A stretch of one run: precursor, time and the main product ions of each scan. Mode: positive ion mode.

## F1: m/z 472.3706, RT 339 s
m/e	Int.
472.376	1.00
271.882	0.28
256.867	0.27
352.869	0.23
437.337	0.22
433.233	0.22
386.241	0.21
236.157	0.20
383.758	0.20
452.486	0.19
464.745	0.19
245.226	0.19
197.135	0.17
429.294	0.15

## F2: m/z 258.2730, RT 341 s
m/e	Int.
133.061	1.00
240.940	0.65
112.965	0.64
227.203	0.53
185.044	0.51
145.099	0.43
240.276	0.41
256.295	0.39
195.157	0.16

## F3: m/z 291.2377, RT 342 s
m/e	Int.
231.208	1.00
121.103	0.80
135.116	0.72
141.102	0.55
231.230	0.47
257.146	0.46
262.914	0.45
194.911	0.44
254.131	0.41
249.067	0.40
215.877	0.38
161.058	0.36
267.954	0.34
81.076	0.34

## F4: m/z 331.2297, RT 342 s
m/e	Int.
271.201	1.00
272.209	0.36
265.881	0.26
331.233	0.26
301.910	0.16
230.937	0.14
225.156	0.13
329.216	0.13
272.893	0.13
264.892	0.12
328.969	0.11
84.961	0.11
272.283	0.11
300.878	0.11

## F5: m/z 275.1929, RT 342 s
m/e	Int.
275.197	1.00
176.896	0.36
114.035	0.18
222.928	0.17
257.232	0.17
183.190	0.16
214.914	0.16
194.910	0.13
203.939	0.12
257.209	0.12
258.142	0.11
229.075	0.10

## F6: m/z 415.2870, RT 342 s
m/e	Int.
355.258	1.00
281.139	0.38
355.289	0.35
270.009	0.33
332.343	0.30
201.127	0.29
415.287	0.25
212.892	0.25
373.161	0.24
353.828	0.23
302.866	0.23
263.136	0.21
390.931	0.20
396.172	0.20

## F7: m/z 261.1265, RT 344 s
m/e	Int.
261.130	1.00
232.927	0.18
259.284	0.14
105.070	0.13
183.093	0.12
194.999	0.11
125.094	0.11
230.924	0.11
204.160	0.10
208.032	0.09
244.133	0.08
199.963	0.07
225.020	0.06
245.096	0.06

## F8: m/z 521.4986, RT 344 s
m/e	Int.
507.496	1.00
498.501	0.70
508.510	0.69
451.493	0.65
365.993	0.39
103.038	0.36
509.505	0.36
518.596	0.32
464.487	0.32
501.726	0.30
299.924	0.30
506.820	0.30
516.515	0.28
477.278	0.27

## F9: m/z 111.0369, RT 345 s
m/e	Int.
90.523	1.00
79.018	0.88
88.025	0.47
99.531	0.43
98.513	0.32
97.528	0.29
99.800	0.05

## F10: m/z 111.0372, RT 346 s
m/e	Int.
88.023	1.00
79.017	0.68
92.006	0.32
87.002	0.30
90.879	0.07

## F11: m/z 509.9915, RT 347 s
m/e	Int.
507.502	1.00
508.002	0.88
308.161	0.69
386.161	0.63
449.839	0.60
498.496	0.54
262.840	0.53
225.099	0.50
229.920	0.49
364.121	0.47
490.497	0.47
406.984	0.47
507.354	0.46
500.788	0.45

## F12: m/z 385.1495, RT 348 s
m/e	Int.
385.154	1.00
367.144	0.55
287.188	0.35
305.199	0.19
149.022	0.15
349.138	0.13
175.109	0.12
225.143	0.11
259.162	0.11
261.154	0.10
243.863	0.10
115.020	0.09
309.170	0.09
241.144	0.08

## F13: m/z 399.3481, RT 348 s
m/e	Int.
296.293	1.00
297.295	0.19

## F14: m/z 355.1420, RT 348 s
m/e	Int.
142.939	1.00
331.307	0.93
208.963	0.90
172.937	0.76
142.050	0.67
125.092	0.62
337.232	0.60
344.141	0.59
160.944	0.57
190.954	0.55
270.097	0.51
174.967	0.45
296.141	0.40
339.127	0.36

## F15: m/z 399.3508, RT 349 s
m/e	Int.
296.293	1.00
297.296	0.18

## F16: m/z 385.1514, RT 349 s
m/e	Int.
385.157	1.00
367.146	0.81
287.187	0.55
305.200	0.27
259.152	0.22
368.154	0.20
261.169	0.19
349.130	0.14
321.174	0.11
224.137	0.11
323.223	0.10
299.201	0.10
225.160	0.09
241.151	0.09

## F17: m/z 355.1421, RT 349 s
m/e	Int.
172.941	1.00
154.932	0.88
190.950	0.52
338.844	0.46
308.904	0.38
352.907	0.27
260.137	0.27
160.951	0.26
223.181	0.26
109.099	0.25
261.229	0.24
142.936	0.23
346.370	0.23
347.673	0.20

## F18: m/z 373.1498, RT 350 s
m/e	Int.
355.147	1.00
136.921	0.34
373.145	0.30
295.177	0.29
253.210	0.27
208.964	0.25
282.274	0.24
239.159	0.23
179.045	0.20
371.245	0.20
190.945	0.20
303.107	0.20
243.073	0.20
370.804	0.19

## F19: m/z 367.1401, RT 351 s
m/e	Int.
287.187	1.00
305.202	0.60
329.217	0.56
344.876	0.54
288.192	0.49
349.167	0.45
241.145	0.44
261.173	0.38
243.160	0.33
257.135	0.31
325.140	0.31
326.181	0.29
259.167	0.27
226.172	0.26

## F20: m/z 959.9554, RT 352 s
m/e	Int.
959.970	1.00
288.157	0.24
957.139	0.23
121.100	0.22
763.881	0.22
922.998	0.21
330.011	0.21
816.092	0.20
241.225	0.19
353.137	0.19
638.678	0.18
770.881	0.17
888.763	0.17
308.993	0.17

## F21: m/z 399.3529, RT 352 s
m/e	Int.
296.295	1.00
297.295	0.17
399.358	0.15
145.049	0.07
275.911	0.06
391.352	0.06
230.934	0.06
363.231	0.06
161.096	0.06
329.188	0.06
155.020	0.06
297.367	0.05
333.845	0.05
250.076	0.05

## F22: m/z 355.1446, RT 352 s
m/e	Int.
355.150	1.00
297.251	0.27
157.086	0.15
263.234	0.15
308.913	0.14
296.293	0.13
320.109	0.13
221.178	0.13
344.873	0.12
136.916	0.11
193.039	0.11
308.214	0.11
161.142	0.10
259.110	0.09

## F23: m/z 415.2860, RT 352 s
m/e	Int.
355.257	1.00
415.290	0.22
323.841	0.20
329.891	0.18
99.047	0.14
360.358	0.13
356.264	0.13
389.852	0.13
377.056	0.12
330.355	0.12
97.117	0.11
413.299	0.11
266.143	0.10
370.983	0.10

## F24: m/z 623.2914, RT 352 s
m/e	Int.
327.317	1.00
285.351	0.90
577.351	0.89
311.943	0.86
578.254	0.86
621.418	0.83
269.935	0.83
389.878	0.83
228.970	0.82
109.101	0.78
592.291	0.70
325.129	0.67
107.112	0.66
147.105	0.66

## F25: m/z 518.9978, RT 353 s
m/e	Int.
507.498	1.00
498.493	0.56
510.508	0.47
395.476	0.41
517.280	0.41
95.008	0.40
245.148	0.39
463.236	0.39
491.793	0.37
502.327	0.36
309.225	0.36
391.845	0.36
427.214	0.36
229.072	0.35

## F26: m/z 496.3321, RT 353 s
m/e	Int.
496.335	1.00
184.070	0.34
275.032	0.10
353.860	0.10
446.992	0.09
277.091	0.08
323.171	0.07
490.220	0.07
415.276	0.06
428.831	0.06
448.964	0.06
359.869	0.06
399.853	0.06
166.067	0.06

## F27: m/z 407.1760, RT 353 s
m/e	Int.
407.182	1.00
161.133	0.30
177.108	0.24
220.164	0.23
269.176	0.22
183.117	0.20
258.997	0.20
292.856	0.19
305.037	0.19
388.874	0.19
282.254	0.19
388.900	0.17
135.116	0.17
288.198	0.17

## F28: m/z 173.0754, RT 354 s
m/e	Int.
173.079	1.00
150.077	0.20
109.101	0.18
155.111	0.14
133.931	0.14
137.968	0.10
169.049	0.10

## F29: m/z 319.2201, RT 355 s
m/e	Int.
212.918	1.00
317.695	0.85
205.917	0.68
142.992	0.66
246.880	0.63
197.004	0.61
251.846	0.59
282.886	0.59
190.078	0.57
302.211	0.57
276.935	0.55
232.927	0.53
283.915	0.43
317.202	0.41

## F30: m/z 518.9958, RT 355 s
m/e	Int.
507.498	1.00
517.333	0.55
471.806	0.31
478.127	0.30
301.146	0.29
516.504	0.29
499.004	0.27
508.491	0.27
311.077	0.27
395.996	0.27
433.938	0.26
150.970	0.25
276.880	0.24
440.785	0.24

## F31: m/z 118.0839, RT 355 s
m/e	Int.
118.085	1.00
118.140	0.09
118.159	0.04

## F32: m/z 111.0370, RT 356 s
m/e	Int.
99.532	1.00
98.514	0.91
90.525	0.82
100.032	0.77
89.507	0.32

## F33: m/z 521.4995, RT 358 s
m/e	Int.
507.508	1.00
519.352	0.53
516.496	0.41
504.959	0.40
150.969	0.39
510.026	0.38
498.722	0.34
389.220	0.32
519.984	0.30
245.180	0.29
395.240	0.29
302.103	0.29
143.104	0.29
348.714	0.28

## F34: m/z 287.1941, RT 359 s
m/e	Int.
287.195	1.00
254.934	0.13
225.075	0.12
167.141	0.10
285.130	0.09
173.149	0.09
285.284	0.08
169.122	0.08
266.953	0.07
105.069	0.06

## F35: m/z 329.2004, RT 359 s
m/e	Int.
329.203	1.00
95.016	0.42
91.053	0.25
245.867	0.21
242.137	0.20
269.191	0.19
305.382	0.18
285.102	0.17
311.314	0.17
307.885	0.17
257.091	0.15
243.089	0.14
282.298	0.14
327.231	0.14

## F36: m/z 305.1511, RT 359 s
m/e	Int.
259.045	1.00
183.103	0.72
289.203	0.72
235.081	0.72
276.930	0.69
212.236	0.66
133.098	0.63
288.117	0.56
295.248	0.53
211.061	0.48
91.052	0.16

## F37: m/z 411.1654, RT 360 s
m/e	Int.
331.212	1.00
393.164	0.90
259.156	0.48
305.196	0.47
313.201	0.36
260.887	0.29
392.210	0.29
243.170	0.29
394.303	0.29
229.195	0.24
407.699	0.24
400.961	0.24
395.165	0.23
101.057	0.22

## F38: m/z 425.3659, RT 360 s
m/e	Int.
322.309	1.00
323.311	0.15
146.043	0.09
374.212	0.08
193.165	0.07
275.858	0.07
177.113	0.07
318.883	0.07
285.164	0.06
309.200	0.06
331.216	0.06
233.901	0.06
219.030	0.06
316.841	0.05

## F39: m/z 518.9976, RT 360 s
m/e	Int.
507.505	1.00
517.338	0.92
395.482	0.56
460.309	0.39
362.881	0.39
433.934	0.37
503.310	0.36
357.920	0.34
411.867	0.34
265.103	0.33
89.061	0.32
150.972	0.30
410.827	0.30
375.169	0.27

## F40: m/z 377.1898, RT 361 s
m/e	Int.
297.239	1.00
298.241	0.19
375.244	0.13
303.882	0.08
212.020	0.08
331.398	0.07
341.287	0.06
292.160	0.06
304.325	0.05
282.901	0.05
146.106	0.05
338.215	0.05
341.242	0.05
360.867	0.04

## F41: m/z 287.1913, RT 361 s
m/e	Int.
217.913	1.00
256.152	0.78
101.059	0.69
90.974	0.67
212.859	0.65
274.074	0.64
175.148	0.63
206.920	0.60
245.073	0.55
99.078	0.55
212.920	0.52
259.079	0.50
212.072	0.35
85.060	0.34

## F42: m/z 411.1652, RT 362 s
m/e	Int.
331.214	1.00
393.161	0.93
279.183	0.31
349.227	0.29
259.154	0.26
287.194	0.26
243.160	0.26
313.213	0.26
261.172	0.23
332.220	0.20
175.108	0.16
395.161	0.15
225.153	0.14
313.389	0.14

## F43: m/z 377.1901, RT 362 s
m/e	Int.
297.236	1.00
375.234	0.17
375.259	0.16
260.849	0.14
359.249	0.14
298.246	0.13
327.162	0.13
161.059	0.12
312.831	0.12
330.054	0.12
335.059	0.11
375.361	0.11
239.036	0.10
319.018	0.10

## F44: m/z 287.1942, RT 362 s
m/e	Int.
287.195	1.00
248.907	0.13
179.141	0.11
171.114	0.10
271.226	0.09
271.121	0.08
161.131	0.08
192.910	0.07
249.142	0.05

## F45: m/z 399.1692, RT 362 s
m/e	Int.
319.228	1.00
273.109	0.96
159.115	0.95
199.169	0.89
329.206	0.85
325.178	0.83
265.175	0.73
296.299	0.70
382.006	0.68
241.139	0.67
309.221	0.66
389.223	0.65
276.236	0.64
351.167	0.64

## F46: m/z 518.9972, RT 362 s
m/e	Int.
498.495	1.00
507.504	0.80
507.994	0.50
517.351	0.32
178.888	0.28
117.089	0.28
507.588	0.28
258.888	0.28
439.327	0.28
478.961	0.28
433.944	0.27
395.478	0.27
251.069	0.26
227.937	0.25

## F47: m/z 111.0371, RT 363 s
m/e	Int.
88.023	1.00
101.027	0.84
100.026	0.82
83.065	0.50
97.028	0.26

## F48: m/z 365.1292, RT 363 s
m/e	Int.
365.134	1.00
124.035	0.04
204.103	0.04
212.918	0.04
307.177	0.04
127.144	0.03
321.121	0.03
153.019	0.02
339.128	0.02

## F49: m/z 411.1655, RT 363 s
m/e	Int.
411.170	1.00
331.215	0.27
393.162	0.26
243.164	0.14
349.232	0.14
259.154	0.14
313.198	0.12
365.133	0.11
321.115	0.10
393.387	0.10
352.185	0.09
370.874	0.08
223.138	0.08
145.105	0.08

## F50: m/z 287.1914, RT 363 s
m/e	Int.
223.022	1.00
95.087	0.91
149.132	0.60
284.921	0.51
273.718	0.38

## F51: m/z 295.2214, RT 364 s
m/e	Int.
295.222	1.00
99.078	0.17
163.073	0.10
199.149	0.10
269.910	0.09
275.022	0.09
230.923	0.03
247.066	0.03

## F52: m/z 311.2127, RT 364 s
m/e	Int.
209.102	1.00
183.037	0.88
258.168	0.82
254.881	0.79
298.905	0.72
237.206	0.68
278.217	0.61
309.129	0.60
249.899	0.58
109.059	0.48
295.287	0.42
115.084	0.32

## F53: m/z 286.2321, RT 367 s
m/e	Int.
76.040	1.00
211.204	0.71
286.236	0.54
111.115	0.06
268.223	0.06
212.206	0.06
97.100	0.04

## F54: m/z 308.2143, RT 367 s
m/e	Int.
308.217	1.00
250.899	0.07
222.936	0.06
306.242	0.06
285.138	0.06
282.186	0.05
194.901	0.04
306.158	0.04
306.204	0.03

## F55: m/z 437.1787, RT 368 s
m/e	Int.
419.177	1.00
375.245	0.51
287.195	0.27
341.263	0.24
331.227	0.22
349.230	0.21
241.150	0.19
414.245	0.19
226.159	0.18
429.959	0.17
417.000	0.17
419.238	0.17
236.980	0.16
259.086	0.16

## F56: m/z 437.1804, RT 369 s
m/e	Int.
419.169	1.00
365.149	0.51
375.240	0.43
261.170	0.38
225.152	0.35
421.218	0.33
241.147	0.27
243.161	0.21
341.265	0.20
383.163	0.20
421.196	0.19
420.189	0.18
376.241	0.18
331.892	0.17

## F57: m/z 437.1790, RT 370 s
m/e	Int.
419.173	1.00
375.238	0.31
261.168	0.28
305.198	0.26
365.140	0.20
420.181	0.19
419.433	0.18
401.231	0.18
294.926	0.17
421.214	0.17
383.150	0.16
341.263	0.15
401.165	0.14
420.336	0.14

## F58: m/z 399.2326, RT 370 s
m/e	Int.
319.282	1.00
341.281	0.28
189.157	0.23
358.308	0.21
133.083	0.18
151.096	0.18
110.097	0.18
383.168	0.17
266.149	0.15
319.915	0.14
227.089	0.13
284.924	0.13
253.131	0.12
320.288	0.12

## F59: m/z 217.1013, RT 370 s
m/e	Int.
217.104	1.00
194.091	0.16
201.179	0.12
209.072	0.09

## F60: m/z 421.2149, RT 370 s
m/e	Int.
341.263	1.00
342.269	0.39
421.218	0.29
419.177	0.27
401.168	0.17
410.785	0.11
269.906	0.11
85.101	0.11
363.009	0.10
403.169	0.09
193.987	0.09
402.164	0.09
314.384	0.08
143.068	0.08

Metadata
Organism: Homo sapiens
MS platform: maXis
Clinical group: healthy
Method: C18 reverse phase, ESI positive, maXis
Material: facial skin swab
Extract: ethanol-water 1:1
Title: Shiseido skin samples
